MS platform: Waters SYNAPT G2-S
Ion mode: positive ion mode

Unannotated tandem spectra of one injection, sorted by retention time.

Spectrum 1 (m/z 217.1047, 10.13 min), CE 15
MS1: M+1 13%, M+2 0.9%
110.0844	272
118.9419	381
119.9189	381
124.9009	618
124.9708	272
127.0536	472
127.0592	291
130.0675	509
130.0746	272
134.0410	381
135.0846	400
136.0640	490
143.0731	272
147.0318	309
153.1018	345
156.9747	345
158.0882	306
162.0033	436
163.0983	345
165.0939	363
165.9915	509
166.1058	527
167.9590	381
168.1655	381
168.9230	327
171.0902	454
175.1240	454
177.2043	327
179.8095	345
184.1721	999
188.1475	454
192.0842	454
197.2225	291
198.2499	436
205.9399	454
209.8939	381

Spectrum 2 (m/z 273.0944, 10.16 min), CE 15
115.0504	351
150.0816	373
158.1003	526
163.0954	636
172.0880	329
174.0993	416
183.1020	898
184.0874	373
187.0910	548
191.1391	570
232.1158	460
273.0973	999

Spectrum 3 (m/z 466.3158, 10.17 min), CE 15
211.1345	874
293.1368	479
298.3594	999
387.3300	458
444.7599	687

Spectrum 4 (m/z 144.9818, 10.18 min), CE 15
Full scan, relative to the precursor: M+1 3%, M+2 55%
103.9548	555
118.0592	798
132.0685	999

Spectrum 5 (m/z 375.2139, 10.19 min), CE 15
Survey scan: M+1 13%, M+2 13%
198.1023	333
203.1407	450
207.1062	699
224.0284	999
243.0419	450
255.2480	266
265.1297	350
318.1661	649
344.3421	400
375.2083	300

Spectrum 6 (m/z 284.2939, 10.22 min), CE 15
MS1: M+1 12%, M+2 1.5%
114.0988	950
124.1289	853
145.1019	634
146.0959	755
149.0830	999
186.1162	950
188.0824	609
189.8052	609
212.1426	512
216.0299	585
216.1778	828
242.1625	414
252.2617	463
256.1387	414
259.2767	487
270.7691	634
271.0459	755
278.7875	366
284.2905	853

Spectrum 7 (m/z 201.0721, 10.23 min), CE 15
122.0656	419
128.0600	322
160.0841	999
161.0092	694
172.0860	322
173.1099	847
175.1116	372
186.1042	288
187.0822	372
187.1114	440

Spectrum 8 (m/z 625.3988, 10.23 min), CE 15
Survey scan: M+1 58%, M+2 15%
105.0731	290
128.9346	290
164.9326	308
216.8368	999
223.0641	417
240.0089	490
249.0537	580
253.8793	490
268.8512	345
271.0892	363
284.9136	979
288.8560	544
301.8170	327
336.7630	363
341.7474	254
343.1345	871
348.6769	327
357.1406	780
368.7081	635
378.0601	345
382.7668	381
394.6923	272
417.1843	762
425.6699	272
429.3658	308
433.3319	399
434.9943	508
458.2610	381
461.4012	490
470.0899	381
471.1567	508
481.2843	327
565.4160	472
590.4662	490
593.3619	272
607.2055	472

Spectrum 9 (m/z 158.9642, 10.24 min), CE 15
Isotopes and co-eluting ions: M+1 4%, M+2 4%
141.0556	450
143.0727	999
144.0769	470
146.0828	450

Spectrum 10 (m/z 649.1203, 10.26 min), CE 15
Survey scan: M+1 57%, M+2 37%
106.9485	222
143.0163	577
161.1695	217
177.8499	206
180.1137	281
195.9605	233
227.2608	164
236.2965	228
240.7376	402
277.0446	228
300.7783	254
303.1036	270
311.3211	206
337.1402	217
342.8925	254
344.9837	228
363.0213	297
366.3979	175
382.4702	254
396.2018	212
417.7158	180
432.4753	175
451.2639	255
451.3770	169
454.5265	185
509.9350	344
537.2566	164
546.8965	169
556.1154	228
563.4292	254
578.3347	445
588.4178	169
598.5281	185
640.6326	185
647.4656	228
649.1196	999

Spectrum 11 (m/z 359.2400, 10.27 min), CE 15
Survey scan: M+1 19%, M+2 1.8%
119.0849	30
132.9585	35
149.0208	106
155.0868	24
166.0495	24
174.1142	45
191.0891	26
225.2154	29
225.2548	27
229.1689	22
232.0946	34
234.0967	29
242.7423	34
245.9982	24
267.1644	29
268.7390	42
272.0314	30
274.1213	40
293.1620	26
324.1974	45
340.3655	32
356.7674	30
359.2393	999

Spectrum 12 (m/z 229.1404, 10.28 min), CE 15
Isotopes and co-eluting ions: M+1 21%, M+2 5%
148.9767	333
150.0211	436
156.0800	577
158.0945	377
159.1091	577
161.9001	442
163.9706	422
176.1146	355
184.1159	577
184.1379	710
186.1022	355
188.1157	999
189.1108	488
189.1422	488
190.0751	577
215.1048	377
229.1374	597

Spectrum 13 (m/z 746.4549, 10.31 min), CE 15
196.9602	653
200.8592	346
224.8636	423
234.8927	480
241.9964	327
266.8442	403
276.8325	692
310.1218	730
339.3740	538
358.7618	653
376.7956	346
381.2592	269
420.7541	423
477.6671	423
495.1735	577
504.0668	519
532.0444	308
546.4939	577
553.5883	308
568.7988	980
579.2155	999
632.7596	461
678.6088	461
694.4578	557
700.8109	365

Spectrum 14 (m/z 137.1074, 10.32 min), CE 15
136.0361	971
137.0757	999
137.1070	821

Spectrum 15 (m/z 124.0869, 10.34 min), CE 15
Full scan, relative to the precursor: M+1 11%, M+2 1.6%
101.0084	441
107.0601	437
107.0646	666
109.0307	441
121.0948	999
124.0838	999
124.0902	813

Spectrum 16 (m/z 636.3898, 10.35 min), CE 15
112.8962	132
139.1493	231
215.0048	223
216.8368	140
232.8057	157
238.7882	149
285.7220	215
295.7763	215
302.8159	157
329.0205	132
340.9200	206
352.9896	272
378.3073	149
387.8017	140
415.0177	413
422.4872	487
432.0910	363
435.0766	182
445.8634	182
448.8972	215
449.0682	165
452.1431	140
456.5464	149
480.3714	149
526.3146	157
536.1459	173
538.7400	182
549.8456	289
549.8917	140
562.9127	206
565.2627	206
588.9746	289
592.9595	149
597.5025	206
606.3876	206
636.3915	999

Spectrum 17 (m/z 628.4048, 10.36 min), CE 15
114.8892	159
122.9249	999
136.9334	169
184.8871	159
202.8575	208
227.1733	248
272.8605	189
285.1740	377
326.8018	258
326.9264	278
342.7704	298
375.2191	258
384.4424	169
387.7818	169
401.8469	179
418.4797	208
429.2386	228
431.6914	337
459.8794	308
467.9930	337
486.3590	228
493.0541	397
511.0232	208
531.0790	258
538.5020	189
557.8079	456
562.0481	288
566.6324	189
568.9187	427
589.0597	208
593.3598	298
597.7499	962
605.4402	258
607.3210	447
609.7016	407
628.4073	258

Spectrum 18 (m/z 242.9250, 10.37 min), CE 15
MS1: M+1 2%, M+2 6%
119.0599	511
121.0754	710
124.0877	577
143.0746	821
148.0845	910
183.1268	488
185.0792	621
185.1022	511
188.0923	533
190.1331	333
202.1205	377
206.1295	311
226.1302	488
226.1730	644
227.1293	333
230.1543	999

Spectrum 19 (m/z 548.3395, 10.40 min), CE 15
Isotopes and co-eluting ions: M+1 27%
110.0390	446
152.1373	418
156.1484	446
175.0597	999
179.1548	581
193.0923	581
206.1656	500
218.8006	432
224.2424	486
226.9828	581
232.2906	500
243.0906	662
246.7735	607
253.1939	500
269.2000	594
298.3413	607
313.3342	446
320.1649	459
351.3490	513
358.8690	634
391.8951	648
397.0551	581
405.4427	446
413.7323	459
426.4144	554
434.0673	527
453.0278	554
459.1740	851
476.2513	459
483.3919	634
491.7425	486
513.9180	581
515.9423	418
541.5305	716
542.4481	716
548.3347	621

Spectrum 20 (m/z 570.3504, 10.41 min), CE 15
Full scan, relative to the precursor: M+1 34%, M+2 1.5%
122.0780	683
177.1134	421
216.8433	298
227.1997	526
227.7563	999
232.8924	806
264.9745	386
266.9297	596
268.9861	946
269.0349	508
286.1284	333
286.8278	315
291.8084	596
309.1512	368
314.1592	631
315.2292	491
320.3167	333
326.8300	666
331.1724	789
336.8092	579
337.0038	333
398.3192	315
406.4252	298
406.9549	508
441.1905	350
462.2381	456
480.6819	350
483.1635	386
495.8319	491
515.1192	298
515.1718	315
517.1703	631
538.5638	736
543.5856	386
546.9702	491
547.9816	315

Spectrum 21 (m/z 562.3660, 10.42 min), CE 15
108.9487	160
122.9261	999
133.9339	190
181.9634	160
201.8594	160
216.8361	190
222.9877	160
226.9494	240
245.0018	180
282.8803	460
300.7870	140
309.0801	160
313.8688	210
365.9857	340
391.7808	270
399.6812	380
404.3068	150
417.1035	430
429.1840	150
441.8089	190
455.9400	190
509.9069	190
510.3342	160
518.5306	180
521.6675	150
562.3701	679

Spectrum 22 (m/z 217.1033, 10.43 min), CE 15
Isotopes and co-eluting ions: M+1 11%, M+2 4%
105.0446	355
115.0534	599
118.0550	422
141.0378	644
143.0748	400
144.0564	555
150.1013	355
158.0963	599
159.0788	533
160.0728	621
160.1087	377
161.0926	777
161.1058	506
162.0754	688
164.1036	821
178.1306	577
190.0965	555
201.0647	333
217.1020	999

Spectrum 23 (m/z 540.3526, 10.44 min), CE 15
112.0767	958
134.0179	979
135.9770	653
176.0332	469
185.9280	285
200.8603	653
204.0367	306
207.0284	428
235.2686	612
243.8810	285
289.1086	428
302.7124	673
322.2982	306
386.2640	612
467.4022	367
485.3719	408
498.0262	306
523.1895	571
525.8373	347
526.8333	999

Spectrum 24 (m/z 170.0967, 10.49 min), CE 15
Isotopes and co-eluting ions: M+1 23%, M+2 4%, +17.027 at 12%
107.0734	410
108.9380	339
130.0645	999
132.0670	464
132.0781	785
152.0672	571
159.1037	250
170.0993	616

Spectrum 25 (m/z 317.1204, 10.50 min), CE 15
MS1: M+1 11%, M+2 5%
109.0468	174
114.8946	442
148.0309	173
160.1061	234
164.0739	208
187.1293	234
194.1011	278
227.1196	260
240.1747	165
257.1617	512
261.0727	165
317.1226	999

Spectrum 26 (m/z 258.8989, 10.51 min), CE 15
120.0814	927
126.9747	999
145.0887	571
155.9738	904
156.0776	523
175.0651	380
179.1385	523
186.0818	547
186.1254	500
198.0966	523
202.1095	687
241.0773	357
254.9427	618

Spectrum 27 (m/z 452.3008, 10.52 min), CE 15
106.9496	422
112.8966	333
124.8877	527
137.9180	333
176.0453	355
184.8870	777
202.8651	644
209.2043	488
210.9379	485
216.8156	355
272.8069	400
304.8576	422
315.9361	422
324.1189	999
326.8281	466
342.2838	466
356.8388	333
363.1633	533
385.1791	555
396.2042	932
409.8210	444
413.2587	866
438.0793	311

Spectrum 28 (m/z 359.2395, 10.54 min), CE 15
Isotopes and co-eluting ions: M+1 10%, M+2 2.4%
101.9251	38
114.0797	39
167.0012	36
178.7855	46
179.0857	49
179.2289	39
183.8901	43
185.8986	36
195.9570	62
207.2659	52
210.9451	41
224.2184	46
234.0159	39
234.8700	64
246.8802	56
248.9831	101
255.1129	56
257.1285	38
270.1971	47
280.0880	41
282.7318	85
287.9766	44
291.2422	41
300.2020	51
315.1324	38
318.1933	38
320.3488	38
320.7558	82
328.7064	61
332.2195	67
344.3311	41
348.4050	105
354.1981	38
354.6849	62
354.8474	49
359.2389	999

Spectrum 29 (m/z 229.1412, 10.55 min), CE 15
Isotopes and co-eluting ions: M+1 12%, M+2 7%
130.0710	327
142.0645	365
142.0847	768
149.0697	519
159.0712	480
159.0921	365
160.0865	384
168.0828	288
169.1036	557
170.0968	999
171.0872	480
172.1001	384
174.0549	384
183.1850	288
189.1199	307
189.1348	615
190.1620	403
198.1070	365
217.0472	634

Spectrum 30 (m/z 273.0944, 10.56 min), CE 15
107.0167	764
171.1008	999
173.1154	999
175.1076	441
180.0846	497
202.1593	586
226.9329	646
230.1595	470
243.7310	588
248.1772	588
256.1734	588
262.2381	558

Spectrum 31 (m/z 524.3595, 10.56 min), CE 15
112.0934	186
254.8937	199
264.1380	186
315.7768	248
335.6620	422
351.0641	211
388.2453	310
426.1523	186
483.5240	248
517.7398	261
524.3583	999

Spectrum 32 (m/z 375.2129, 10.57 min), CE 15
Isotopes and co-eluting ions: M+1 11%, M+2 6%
184.8904	463
204.0811	561
210.1356	439
213.1406	999
213.9841	487
219.1130	683
227.1929	561
236.8228	366
238.2787	409
250.0047	585
255.2343	341
259.8201	658
292.2016	634
336.1349	829
348.1137	366

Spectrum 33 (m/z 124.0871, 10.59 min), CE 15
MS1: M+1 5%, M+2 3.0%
105.1119	156
107.0624	172
115.0908	223
122.0600	146
124.0896	999

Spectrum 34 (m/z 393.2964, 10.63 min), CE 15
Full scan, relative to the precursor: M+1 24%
167.1056	245
184.0549	208
243.1103	262
268.9274	291
304.2552	208
393.2951	999

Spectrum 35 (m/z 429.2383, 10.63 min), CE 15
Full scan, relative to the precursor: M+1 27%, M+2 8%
122.9280	171
215.1581	380
226.1217	184
226.9490	233
233.2450	453
253.1348	392
309.2843	294
311.2873	999
311.3040	319
312.2949	306
312.3027	331
346.1413	233

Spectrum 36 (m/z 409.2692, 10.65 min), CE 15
122.9225	967
217.0441	999
309.1724	806
367.1826	774

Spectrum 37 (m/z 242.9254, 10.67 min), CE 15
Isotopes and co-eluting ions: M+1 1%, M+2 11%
120.1576	576
129.9423	491
134.8762	440
135.0089	339
135.8421	423
144.0608	390
154.8267	406
158.1760	423
160.1143	474
164.8165	406
165.1534	385
174.9441	474
174.9914	440
181.0772	643
182.0962	372
184.0864	474
186.0315	762
186.1022	406
188.1212	999
188.8232	356
189.1170	372
195.9827	423
201.0699	660
204.2059	610
204.8174	593
205.7776	728
210.1007	559
211.0632	677
219.0903	423
226.1481	847
228.1115	372
228.1429	542
228.2255	372
233.8194	423
234.7339	619
239.0273	626

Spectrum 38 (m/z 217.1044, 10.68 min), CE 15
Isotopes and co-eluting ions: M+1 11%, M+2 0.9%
104.0469	305
107.0574	796
113.9829	694
123.0262	305
132.8695	593
135.0808	305
137.0963	813
139.0470	406
149.0831	508
151.1208	299
160.0869	409
160.0936	235
161.1294	237
161.8460	372
162.0877	288
175.0943	288
175.1227	322
177.1111	406
179.1574	237
188.9570	559
200.1442	303
217.1043	999

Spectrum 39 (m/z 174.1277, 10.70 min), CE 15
106.0652	747
117.0567	479
118.0618	420
118.0665	745
119.0630	395
131.9461	354
132.0638	728
132.0791	395
144.0770	375
151.1235	479
159.1037	435
160.0856	354
160.1117	812
161.0962	500
163.0990	999
174.1294	291

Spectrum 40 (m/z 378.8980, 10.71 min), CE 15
148.9270	533
181.0990	621
186.9153	644
198.9970	422
200.0809	400
212.9997	466
242.8139	376
274.9739	999
302.0678	621
321.1636	422
340.2220	400
361.2456	333
376.8499	355
